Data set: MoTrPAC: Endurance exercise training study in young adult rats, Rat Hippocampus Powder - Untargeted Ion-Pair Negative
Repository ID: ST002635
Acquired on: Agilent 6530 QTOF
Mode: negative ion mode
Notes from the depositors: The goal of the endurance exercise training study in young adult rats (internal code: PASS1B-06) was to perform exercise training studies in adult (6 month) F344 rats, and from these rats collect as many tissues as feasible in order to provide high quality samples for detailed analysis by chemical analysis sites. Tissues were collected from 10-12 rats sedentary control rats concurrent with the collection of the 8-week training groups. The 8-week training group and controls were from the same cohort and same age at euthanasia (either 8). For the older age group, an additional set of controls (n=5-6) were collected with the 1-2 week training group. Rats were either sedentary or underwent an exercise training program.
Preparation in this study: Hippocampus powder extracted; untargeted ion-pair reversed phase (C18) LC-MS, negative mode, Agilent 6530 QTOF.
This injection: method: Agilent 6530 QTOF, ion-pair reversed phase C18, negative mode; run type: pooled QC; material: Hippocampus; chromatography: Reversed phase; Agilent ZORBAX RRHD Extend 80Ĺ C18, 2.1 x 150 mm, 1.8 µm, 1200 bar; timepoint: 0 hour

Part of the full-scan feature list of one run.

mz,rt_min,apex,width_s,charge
655.041,6.70,1.1e3,5,-
462.103,6.70,1.1e3,5,-
647.014,6.70,1.0e3,7,-
1091.002,6.71,3.7e3,5,1
1022.985,6.71,3.4e3,7,1
897.007,6.71,2.7e3,5,-
1016.968,6.71,2.6e3,7,1
752.996,6.71,2.4e3,9,1
797.044,6.71,2.3e3,5,-
991.042,6.71,2.2e3,5,-
822.973,6.71,2.2e3,6,-
819.027,6.71,2.2e3,5,1
1134.970,6.71,2.0e3,7,1
666.058,6.71,1.8e3,7,1
300.050,6.71,1.8e3,7,-
440.991,6.71,1.7e3,6,-
570.954,6.71,1.6e3,6,-
672.942,6.71,1.5e3,9,-
1001.000,6.71,1.5e3,5,-
948.947,6.71,1.5e3,11,-
1013.023,6.71,1.4e3,6,-
1007.009,6.71,1.3e3,5,-
754.953,6.71,1.2e3,10,-
1185.032,6.71,1.1e3,6,-
1142.941,6.71,1.1e3,7,-
1069.021,6.71,1.0e3,4,-
1120.969,6.71,1.0e3,6,-
1056.923,6.71,9.9e2,4,-
1097.019,6.73,4.3e3,6,-
552.983,6.73,3.8e3,7,-
656.975,6.73,3.8e3,9,1
78.960,6.73,3.4e3,10,-
918.993,6.73,3.3e3,6,-
746.978,6.73,3.3e3,6,-
724.996,6.73,3.3e3,7,1
1038.948,6.73,2.9e3,8,-
1112.986,6.73,2.6e3,8,1
946.990,6.73,2.5e3,7,-
940.975,6.73,2.4e3,7,1
650.960,6.73,2.0e3,9,-
1118.999,6.73,1.8e3,7,-
1194.995,6.73,1.7e3,5,-
494.045,6.73,1.4e3,7,-
1075.037,6.73,1.4e3,6,-
768.961,6.73,1.3e3,10,-
478.945,6.73,1.2e3,6,-
268.983,6.73,1.0e3,9,-
1188.983,6.73,1.0e3,6,-
1130.960,6.73,1.0e3,9,-
1044.967,6.75,1.9e3,10,-
574.967,6.75,1.6e3,6,-
664.996,6.75,1.0e3,6,-
570.279,6.75,1.0e3,8,-
860.053,6.75,9.9e2,9,-
848.113,6.76,2.8e3,6,1
386.986,6.76,2.6e3,9,-
672.184,6.76,1.3e3,9,1
350.978,6.76,1.3e3,15,-
1060.934,6.76,1.2e3,11,-
492.983,6.76,1.2e3,8,-
834.239,6.76,1.2e3,7,-
491.034,6.78,2.1e3,6,-
484.959,6.78,2.0e3,11,-
485.014,6.78,1.7e3,7,-
393.077,6.78,1.7e3,12,-
103.041,6.78,1.5e3,9,-
870.093,6.78,1.0e3,8,-
389.097,6.80,1.9e3,8,-
423.064,6.80,1.5e3,5,-
1024.031,6.80,1.3e3,7,-
1052.947,6.80,1.0e3,27,-
676.099,6.81,2.9e3,9,1
411.079,6.81,2.7e3,4,-
504.084,6.81,1.8e3,11,-
217.083,6.81,1.5e3,7,-
580.982,6.81,1.3e3,9,-
318.076,6.81,1.2e3,7,-
445.048,6.81,1.1e3,5,-
490.089,6.81,1.0e3,5,-
679.002,6.81,1.0e3,7,-
432.978,6.81,9.9e2,8,-
379.039,6.81,9.8e2,11,-
672.085,6.85,3.3e3,4,-
522.053,6.85,1.6e3,4,-
866.077,6.85,1.5e3,6,-
792.046,6.85,1.4e3,5,-
395.004,6.85,1.1e3,6,-
78.920,6.85,1.1e3,5,-
620.031,6.85,1.0e3,4,-
404.050,6.85,1.0e3,6,-
598.047,6.86,2.4e3,4,-
694.066,6.86,1.8e3,5,-
80.917,6.86,1.8e3,4,-
613.160,6.86,1.6e3,6,-
178.845,6.86,1.4e3,6,-
132.924,6.86,1.4e3,15,-
1001.919,6.86,1.4e3,9,-
999.926,6.86,1.4e3,10,-
516.039,6.86,1.3e3,4,-
595.039,6.86,1.1e3,6,-
